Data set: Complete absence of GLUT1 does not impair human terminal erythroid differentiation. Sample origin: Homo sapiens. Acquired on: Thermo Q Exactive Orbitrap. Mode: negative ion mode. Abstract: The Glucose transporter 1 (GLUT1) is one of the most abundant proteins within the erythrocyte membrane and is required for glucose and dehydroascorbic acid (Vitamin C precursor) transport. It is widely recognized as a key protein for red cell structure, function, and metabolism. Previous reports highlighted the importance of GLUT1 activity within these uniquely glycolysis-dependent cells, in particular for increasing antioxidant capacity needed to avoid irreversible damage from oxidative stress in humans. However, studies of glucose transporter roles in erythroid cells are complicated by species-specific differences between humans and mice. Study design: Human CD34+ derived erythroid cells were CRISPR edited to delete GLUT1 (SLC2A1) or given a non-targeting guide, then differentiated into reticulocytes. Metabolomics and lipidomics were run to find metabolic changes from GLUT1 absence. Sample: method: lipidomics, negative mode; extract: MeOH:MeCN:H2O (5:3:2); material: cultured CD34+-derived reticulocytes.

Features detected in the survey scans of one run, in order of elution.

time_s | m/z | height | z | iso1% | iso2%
155 | 734.4600 | 5.5e4 | - | - | -
155 | 949.5299 | 5.3e4 | 1 | 75 | -
155 | 624.3896 | 5.2e4 | - | - | -
155 | 951.5454 | 4.8e4 | - | - | -
155 | 888.4876 | 3.6e4 | - | - | -
155 | 862.5447 | 3.5e4 | - | - | -
155 | 630.3785 | 3.2e4 | - | - | -
155 | 650.3655 | 3.1e4 | - | - | -
155 | 229.1441 | 2.3e4 | - | - | -
156 | 596.3557 | 1.4e5 | - | - | -
156 | 876.5234 | 1.3e5 | 1 | 55 | 22
156 | 371.0657 | 1.2e5 | - | - | -
156 | 588.3673 | 1.1e5 | - | - | -
156 | 750.4057 | 1.1e5 | - | - | -
156 | 680.4156 | 1.0e5 | - | - | -
156 | 437.2673 | 9.9e4 | - | - | -
156 | 872.4931 | 6.6e4 | - | - | -
156 | 632.3940 | 5.6e4 | - | - | -
156 | 290.9688 | 5.5e4 | - | - | -
156 | 748.4396 | 4.8e4 | - | - | -
156 | 226.9942 | 4.0e4 | - | - | -
156 | 561.3405 | 4.0e4 | - | - | -
156 | 327.2903 | 3.7e4 | - | - | -
156 | 730.4302 | 3.2e4 | - | - | -
156 | 375.1813 | 3.2e4 | - | - | -
156 | 171.0191 | 3.1e4 | - | - | -
156 | 185.0811 | 3.1e4 | - | - | -
156 | 592.3968 | 2.9e4 | - | - | -
156 | 439.3425 | 2.6e4 | - | - | -
156 | 220.1462 | 2.3e4 | - | - | -
156 | 273.1346 | 2.2e4 | - | - | -
156 | 437.2082 | 2.0e4 | - | - | -
158 | 301.2172 | 1.5e5 | - | - | -
158 | 702.4315 | 1.4e5 | - | - | -
158 | 590.3829 | 1.0e5 | - | - | -
158 | 539.3375 | 9.4e4 | - | - | -
158 | 804.5033 | 8.0e4 | - | - | -
158 | 904.5556 | 6.7e4 | 1 | 57 | -
158 | 900.5255 | 6.7e4 | - | - | -
158 | 450.2992 | 6.5e4 | - | - | -
158 | 818.4832 | 5.8e4 | 1 | 74 | -
158 | 485.3480 | 5.3e4 | - | - | -
158 | 722.4624 | 5.1e4 | - | - | -
158 | 732.4436 | 4.6e4 | - | - | -
158 | 844.4977 | 4.5e4 | - | - | -
158 | 658.4073 | 4.5e4 | - | - | -
158 | 519.2963 | 4.0e4 | - | - | -
158 | 270.2518 | 3.8e4 | - | - | -
158 | 800.4726 | 3.8e4 | - | - | -
158 | 968.1948 | 3.6e4 | - | - | -
158 | 644.3932 | 3.4e4 | - | - | -
158 | 816.4659 | 3.0e4 | - | - | -
158 | 882.5117 | 3.0e4 | - | - | -
158 | 313.2385 | 2.8e4 | - | - | -
158 | 171.0653 | 2.6e4 | - | - | -
158 | 168.0656 | 2.2e4 | - | - | -
158 | 802.4880 | 1.1e5 | - | - | -
158 | 636.3874 | 1.0e5 | - | - | -
158 | 610.4087 | 6.2e4 | - | - | -
158 | 902.5389 | 5.3e4 | 1 | 59 | -
158 | 744.4443 | 4.8e4 | - | - | -
158 | 237.1129 | 2.9e4 | - | - | -
158 | 159.1016 | 2.8e4 | - | - | -
158 | 952.5481 | 2.3e4 | - | - | -
158 | 213.1126 | 1.8e4 | - | - | -
159 | 638.4035 | 1.1e5 | - | - | -
159 | 604.3621 | 7.8e4 | - | - | -
160 | 850.5798 | 1.4e5 | - | - | -
160 | 880.5917 | 1.2e5 | - | - | -
160 | 787.5180 | 1.0e5 | - | - | -
160 | 499.3640 | 8.4e4 | - | - | -
160 | 933.5347 | 8.4e4 | 1 | 67 | -
160 | 240.0583 | 6.4e4 | - | - | -
160 | 656.3953 | 4.1e4 | - | - | -
160 | 856.5354 | 2.8e4 | - | - | -
160 | 212.1036 | 2.4e4 | - | - | -
160 | 257.1388 | 2.0e4 | - | - | -
161 | 608.3936 | 1.6e5 | - | - | -
161 | 225.0243 | 1.5e5 | - | - | -
161 | 313.1919 | 1.4e5 | - | - | -
161 | 788.5110 | 1.3e5 | 1 | 39 | -
161 | 669.4585 | 8.4e4 | - | - | -
161 | 412.3428 | 7.7e4 | - | - | -
161 | 241.0558 | 6.3e4 | - | - | -
161 | 269.1507 | 6.1e4 | - | - | -
161 | 846.5140 | 5.8e4 | - | - | -
161 | 148.0755 | 5.6e4 | - | - | -
161 | 168.1020 | 5.4e4 | - | - | -
161 | 171.1129 | 5.1e4 | - | - | -
161 | 314.0782 | 5.1e4 | - | - | -
161 | 207.1133 | 5.1e4 | - | - | -
161 | 169.1221 | 4.6e4 | - | - | -
161 | 790.5220 | 4.3e4 | - | - | -
161 | 803.4913 | 4.2e4 | - | - | -
161 | 664.4202 | 3.8e4 | - | - | -
161 | 158.0812 | 3.3e4 | - | - | -
162 | 566.3827 | 1.6e5 | - | - | -
162 | 171.8843 | 1.5e5 | - | - | -
162 | 594.3770 | 1.4e5 | - | - | -
162 | 419.2391 | 1.3e5 | - | - | -
162 | 413.2218 | 1.2e5 | - | - | -
162 | 200.8582 | 1.2e5 | - | - | -
162 | 435.3141 | 1.1e5 | - | - | -
162 | 351.2208 | 9.5e4 | - | - | -
162 | 950.5978 | 9.2e4 | - | - | -
162 | 219.8750 | 8.8e4 | - | - | -
162 | 247.8922 | 8.1e4 | - | - | -
162 | 407.3271 | 7.1e4 | - | - | -
162 | 848.5282 | 5.7e4 | - | - | -
162 | 215.0093 | 5.2e4 | - | - | -
162 | 243.1598 | 5.0e4 | - | - | -
162 | 411.3477 | 5.0e4 | - | - | -
162 | 910.6023 | 4.7e4 | - | - | -
162 | 482.2543 | 4.7e4 | - | - | -
162 | 611.3955 | 4.3e4 | - | - | -
162 | 183.0038 | 3.9e4 | - | - | -
162 | 141.0908 | 3.7e4 | - | - | -
162 | 160.9783 | 3.5e4 | - | - | -
162 | 197.1176 | 2.7e4 | - | - | -
162 | 127.0499 | 2.1e4 | - | - | -
163 | 888.5606 | 1.4e5 | 1 | 75 | -
163 | 890.5762 | 1.4e5 | 1 | 61 | -
163 | 828.5028 | 9.2e4 | 1 | 38 | -
163 | 884.5287 | 5.7e4 | 1 | 43 | -
163 | 258.9004 | 5.4e4 | - | - | -
163 | 861.5299 | 5.2e4 | - | - | -
163 | 173.8815 | 4.5e4 | - | - | -
163 | 805.5081 | 4.1e4 | - | - | -
163 | 935.5510 | 4.0e4 | - | - | -
163 | 367.3217 | 3.2e4 | - | - | -
163 | 931.5199 | 3.2e4 | - | - | -
163 | 425.1852 | 3.1e4 | - | - | -
163 | 153.0658 | 3.0e4 | - | - | -
163 | 594.1233 | 3.0e4 | - | - | -
163 | 241.1441 | 2.4e4 | - | - | -
163 | 185.9104 | 2.4e4 | - | - | -
163 | 288.0304 | 2.3e4 | - | - | -
163 | 622.4091 | 1.6e5 | - | - | -
163 | 620.3930 | 8.0e4 | - | - | -
163 | 761.5450 | 7.8e4 | - | - | -
163 | 415.3066 | 6.8e4 | - | - | -
163 | 854.5173 | 4.7e4 | - | - | -
163 | 804.5393 | 3.8e4 | - | - | -
163 | 453.1687 | 2.7e4 | - | - | -
164 | 929.5793 | 1.2e5 | - | - | -
164 | 750.4930 | 8.9e4 | 1 | 55 | -
164 | 978.6288 | 3.9e4 | - | - | -
164 | 882.5123 | 2.4e4 | - | - | -
164 | 968.1941 | 2.2e4 | - | - | -
164 | 495.3691 | 1.2e5 | - | - | -
164 | 605.4063 | 1.1e5 | - | - | -
164 | 886.5451 | 9.0e4 | 1 | 54 | -
164 | 299.0263 | 7.3e4 | - | - | -
164 | 435.3481 | 5.4e4 | - | - | -
164 | 785.4808 | 3.3e4 | - | - | -
164 | 876.5257 | 3.0e4 | - | - | -
164 | 593.4014 | 2.8e4 | - | - | -
164 | 417.3385 | 2.6e4 | - | - | -
164 | 216.1238 | 2.5e4 | - | - | -
164 | 908.5852 | 2.4e4 | - | - | -
165 | 205.6354 | 6.6e4 | - | - | -
165 | 431.3162 | 6.0e4 | - | - | -
165 | 281.7392 | 5.0e4 | - | - | -
165 | 280.7550 | 4.8e4 | - | - | -
165 | 145.0494 | 4.3e4 | - | - | -
165 | 951.6005 | 3.8e4 | - | - | -
165 | 611.5442 | 2.8e4 | - | - | -
165 | 477.3584 | 1.6e5 | 1 | 27 | -
165 | 888.5121 | 7.8e4 | 1 | 49 | -
165 | 467.2865 | 7.5e4 | - | - | -
165 | 825.5157 | 7.3e4 | - | - | -
165 | 834.5503 | 5.6e4 | 1 | 55 | -
165 | 353.3062 | 4.0e4 | - | - | -
165 | 818.5191 | 3.3e4 | - | - | -
165 | 646.4096 | 2.8e4 | - | - | -
165 | 594.4145 | 2.7e4 | - | - | -
165 | 558.3560 | 2.5e4 | - | - | -
165 | 772.4775 | 2.0e4 | - | - | -
165 | 774.4439 | 1.0e5 | - | - | -
165 | 599.3592 | 9.0e4 | - | - | -
165 | 880.5923 | 8.9e4 | 1 | 59 | -
165 | 932.5873 | 7.2e4 | 1 | 59 | -
165 | 634.4094 | 5.6e4 | - | - | -
165 | 764.5085 | 5.2e4 | - | - | -
165 | 433.3321 | 5.2e4 | - | - | -
165 | 648.4256 | 4.6e4 | - | - | -
165 | 938.5279 | 4.6e4 | - | - | -
165 | 1031.6108 | 2.6e4 | - | - | -
165 | 165.0660 | 2.2e4 | - | - | -
165 | 186.1128 | 2.1e4 | - | - | -
165 | 143.9902 | 1.7e4 | - | - | -
166 | 934.6027 | 1.1e5 | 1 | 51 | -
166 | 849.5162 | 7.9e4 | - | - | -
166 | 784.4775 | 6.4e4 | - | - | -
166 | 637.4104 | 5.7e4 | - | - | -
166 | 893.5424 | 5.3e4 | - | - | -
166 | 897.5803 | 5.1e4 | - | - | -
166 | 912.5123 | 4.9e4 | 1 | 45 | -
166 | 831.5590 | 3.3e4 | - | - | -
166 | 403.3068 | 2.3e4 | - | - | -
166 | 490.7537 | 2.0e4 | - | - | -
167 | 399.0971 | 1.3e5 | - | - | -
167 | 818.5554 | 9.7e4 | 1 | 51 | -
167 | 243.1236 | 8.4e4 | - | - | -
167 | 976.6128 | 3.6e4 | 1 | 66 | -
167 | 453.3948 | 3.3e4 | - | - | -
167 | 138.0184 | 1.8e4 | - | - | -
167 | 832.5343 | 9.0e4 | 1 | 53 | -
167 | 383.3531 | 5.8e4 | - | - | -
167 | 355.3218 | 4.8e4 | - | - | -
167 | 558.3650 | 4.2e4 | - | - | -
167 | 495.3154 | 3.5e4 | - | - | -
167 | 239.2015 | 2.4e4 | - | - | -
167 | 227.1075 | 2.3e4 | - | - | -
168 | 610.4094 | 1.5e5 | 1 | 35 | -
168 | 423.3844 | 1.0e5 | 1 | 28 | -
168 | 351.2518 | 7.3e4 | - | - | -
168 | 704.4516 | 6.7e4 | - | - | -
168 | 618.4141 | 5.3e4 | - | - | -
168 | 960.6187 | 3.5e4 | - | - | -
168 | 963.6374 | 2.4e4 | - | - | -
168 | 231.1347 | 2.1e4 | - | - | -
168 | 229.1079 | 2.0e4 | - | - | -
168 | 128.0340 | 1.7e4 | - | - | -
168 | 461.1163 | 1.1e5 | 1 | 38 | -
168 | 830.5186 | 9.7e4 | - | - | -
168 | 498.2578 | 2.9e4 | - | - | -
169 | 415.3219 | 1.6e5 | 1 | 33 | -
169 | 493.3360 | 1.5e5 | 1 | 34 | -
169 | 242.1760 | 1.1e5 | - | - | -
169 | 666.4359 | 7.8e4 | 1 | 30 | -
169 | 636.4252 | 3.9e4 | - | - | -
169 | 997.5216 | 3.3e4 | 1 | 72 | -
169 | 386.3276 | 2.8e4 | - | - | -
169 | 811.4975 | 2.4e4 | - | - | -
169 | 491.3592 | 1.8e4 | - | - | -
169 | 475.3430 | 8.1e4 | - | - | -
169 | 860.5659 | 6.7e4 | 1 | 53 | -
169 | 872.5196 | 5.2e4 | - | - | -
169 | 917.5410 | 5.0e4 | 1 | 53 | -
169 | 490.2522 | 4.0e4 | - | - | -
169 | 341.3062 | 3.8e4 | - | - | -
169 | 921.6269 | 3.7e4 | 1 | 58 | -
169 | 419.3531 | 3.6e4 | - | - | -
169 | 869.5385 | 2.6e4 | - | - | -
169 | 180.9226 | 2.4e4 | - | - | -
169 | 468.2891 | 2.3e4 | - | - | -
169 | 298.2831 | 2.3e4 | - | - | -
169 | 295.2281 | 1.9e4 | - | - | -
170 | 559.3463 | 1.3e5 | 1 | 42 | -
170 | 809.5216 | 1.3e5 | - | - | -
170 | 840.5041 | 6.0e4 | 1 | 53 | -
170 | 357.2801 | 5.2e4 | - | - | -
170 | 831.5225 | 5.0e4 | - | - | -
170 | 774.5294 | 3.9e4 | - | - | -
170 | 529.3905 | 3.1e4 | - | - | -
170 | 159.0652 | 2.9e4 | - | - | -
170 | 306.0767 | 2.2e4 | - | - | -
170 | 904.5929 | 2.2e4 | - | - | -
170 | 716.4878 | 2.1e4 | - | - | -
170 | 134.0460 | 1.8e4 | - | - | -
170 | 193.0864 | 1.8e4 | - | - | -
170 | 873.5156 | 1.2e5 | - | - | -
170 | 441.2499 | 1.1e5 | 1 | 30 | -
170 | 515.3742 | 8.1e4 | 1 | 34 | -
170 | 672.1497 | 5.3e4 | - | - | -
170 | 314.0779 | 5.3e4 | - | - | -
170 | 875.5271 | 4.6e4 | - | - | -
170 | 315.0751 | 3.8e4 | - | - | -
170 | 542.3698 | 3.5e4 | - | - | -
170 | 509.3302 | 3.5e4 | - | - | -
170 | 962.6342 | 2.9e4 | - | - | -
170 | 298.0466 | 2.8e4 | - | - | -
170 | 166.0395 | 2.8e4 | - | - | -
170 | 299.0440 | 2.4e4 | - | - | -
170 | 168.0657 | 1.7e4 | - | - | -
170 | 174.1127 | 1.6e4 | - | - | -
171 | 507.3513 | 7.1e4 | - | - | -
171 | 963.5850 | 6.6e4 | 1 | 63 | -
171 | 925.5207 | 3.7e4 | - | - | -
171 | 858.5511 | 3.5e4 | - | - | -
171 | 462.2574 | 2.8e4 | - | - | -
171 | 949.5235 | 2.8e4 | - | - | -
171 | 127.0864 | 1.8e4 | - | - | -
171 | 182.0088 | 1.8e4 | - | - | -
171 | 1026.5808 | 1.1e5 | 1 | 48 | -
171 | 508.3560 | 6.9e4 | - | - | -
171 | 746.4983 | 6.0e4 | 1 | 43 | -
171 | 775.5624 | 5.0e4 | - | - | -
171 | 499.2655 | 2.3e4 | - | - | -
171 | 197.1289 | 2.0e4 | - | - | -
171 | 295.2642 | 1.4e5 | 1 | 21 | -
171 | 445.3325 | 1.1e5 | - | - | -
171 | 650.4408 | 7.3e4 | 1 | 38 | -
171 | 1123.5682 | 4.9e4 | 1 | 78 | -
171 | 687.4121 | 3.9e4 | - | - | -
171 | 527.3953 | 3.1e4 | - | - | -
171 | 408.2677 | 2.0e4 | - | - | -
172 | 787.4963 | 7.6e4 | - | - | -
172 | 671.4169 | 5.9e4 | 1 | 45 | -
172 | 534.3562 | 3.9e4 | - | - | -
172 | 220.1463 | 3.0e4 | - | - | -
172 | 143.9903 | 2.4e4 | - | - | -
172 | 317.9765 | 2.3e4 | - | - | -
172 | 139.0865 | 2.1e4 | - | - | -
172 | 437.2080 | 1.9e4 | - | - | -
172 | 255.1352 | 1.9e4 | - | - | -
173 | 216.8799 | 1.2e5 | - | - | -
173 | 156.9799 | 1.0e5 | - | - | -
173 | 165.8364 | 5.0e4 | - | - | -
173 | 730.4671 | 3.8e4 | - | - | -
173 | 857.5233 | 3.5e4 | - | - | -
173 | 168.0017 | 3.1e4 | - | - | -
173 | 301.1662 | 2.8e4 | - | - | -
173 | 301.1446 | 2.8e4 | - | - | -
173 | 453.3953 | 2.6e4 | - | - | -
173 | 220.8725 | 2.4e4 | - | - | -
173 | 1019.5204 | 1.5e5 | 1 | 71 | -
173 | 144.8652 | 1.1e5 | - | - | -
173 | 192.8556 | 1.1e5 | - | - | -
173 | 470.2611 | 1.0e5 | - | - | -
173 | 943.5687 | 9.1e4 | - | - | -
173 | 407.2653 | 8.4e4 | - | - | -
173 | 403.3061 | 3.8e4 | - | - | -
173 | 585.5289 | 2.7e4 | - | - | -
174 | 481.3320 | 1.5e5 | - | - | -
174 | 863.5850 | 1.2e5 | - | - | -
174 | 900.5976 | 8.6e4 | 1 | 60 | -
174 | 772.5125 | 8.1e4 | 1 | 37 | -
174 | 218.8760 | 6.6e4 | - | - | -
174 | 942.6074 | 4.7e4 | - | - | -
174 | 473.2825 | 4.3e4 | - | - | -
174 | 221.0814 | 3.6e4 | - | - | -
174 | 838.5240 | 3.4e4 | - | - | -
174 | 439.4153 | 3.3e4 | - | - | -
174 | 351.2513 | 1.7e5 | - | - | -
174 | 200.1321 | 1.6e5 | - | - | -
174 | 389.2792 | 1.5e5 | - | - | -
174 | 454.3903 | 1.5e5 | - | - | -
174 | 757.6565 | 1.4e5 | 1 | 56 | -
174 | 173.0809 | 1.3e5 | - | - | -
174 | 441.2531 | 1.0e5 | - | - | -
174 | 425.2760 | 8.9e4 | - | - | -
174 | 944.6234 | 6.1e4 | 1 | 53 | -
174 | 758.4979 | 5.6e4 | - | - | -
174 | 163.8393 | 4.8e4 | - | - | -
174 | 170.8323 | 4.7e4 | - | - | -
174 | 495.3691 | 4.6e4 | - | - | -
174 | 989.6000 | 4.6e4 | - | - | -
174 | 188.1284 | 4.5e4 | - | - | -
174 | 428.3384 | 4.1e4 | - | - | -
174 | 211.9461 | 3.9e4 | - | - | -
174 | 373.0451 | 3.9e4 | - | - | -
174 | 329.1610 | 3.9e4 | - | - | -
174 | 330.2918 | 3.8e4 | - | - | -
174 | 653.4056 | 3.6e4 | - | - | -
174 | 169.1224 | 3.6e4 | - | - | -
174 | 726.4714 | 3.4e4 | - | - | -
174 | 212.1287 | 3.4e4 | - | - | -
174 | 198.1129 | 3.2e4 | - | - | -
174 | 395.3527 | 3.1e4 | - | - | -
174 | 197.0925 | 2.9e4 | - | - | -
174 | 194.9052 | 2.8e4 | - | - | -
174 | 227.1074 | 2.0e4 | - | - | -
175 | 812.5081 | 1.7e5 | 1 | 45 | -
175 | 463.3454 | 1.3e5 | - | - | -
175 | 463.3797 | 1.1e5 | - | - | -
175 | 1031.6198 | 9.5e4 | 1 | 58 | -
175 | 1109.5769 | 7.5e4 | - | - | -
175 | 241.1444 | 6.3e4 | - | - | -
175 | 669.4006 | 6.0e4 | - | - | -
175 | 197.9058 | 6.0e4 | - | - | -
175 | 983.5650 | 5.4e4 | - | - | -
175 | 840.5394 | 5.4e4 | - | - | -
175 | 898.5820 | 5.4e4 | - | - | -
175 | 182.0814 | 4.8e4 | - | - | -
175 | 768.4836 | 4.8e4 | - | - | -
175 | 463.2651 | 4.6e4 | - | - | -
175 | 810.4929 | 4.5e4 | - | - | -
175 | 876.1462 | 4.0e4 | - | - | -
175 | 477.2134 | 3.8e4 | - | - | -
175 | 489.2495 | 3.4e4 | - | - | -
175 | 225.9261 | 3.0e4 | - | - | -
175 | 171.0654 | 2.8e4 | - | - | -
175 | 195.1384 | 2.7e4 | - | - | -
175 | 183.1382 | 2.7e4 | - | - | -
176 | 872.5665 | 1.6e5 | 1 | 62 | -
176 | 282.7640 | 1.5e5 | - | - | -
176 | 529.3899 | 1.3e5 | - | - | -
176 | 573.4162 | 1.2e5 | - | - | -
176 | 850.5247 | 1.0e5 | 1 | 52 | -
176 | 877.5475 | 9.5e4 | 1 | 64 | -
176 | 771.5019 | 9.3e4 | - | - | -
176 | 842.5555 | 7.7e4 | 1 | 61 | -
176 | 870.5504 | 6.9e4 | 1 | 46 | -
176 | 899.5306 | 6.7e4 | 1 | 60 | -
176 | 814.5612 | 6.6e4 | 1 | 60 | -
176 | 1100.8463 | 6.6e4 | - | - | -
176 | 714.4720 | 6.3e4 | - | - | -
176 | 848.5089 | 5.9e4 | - | - | -
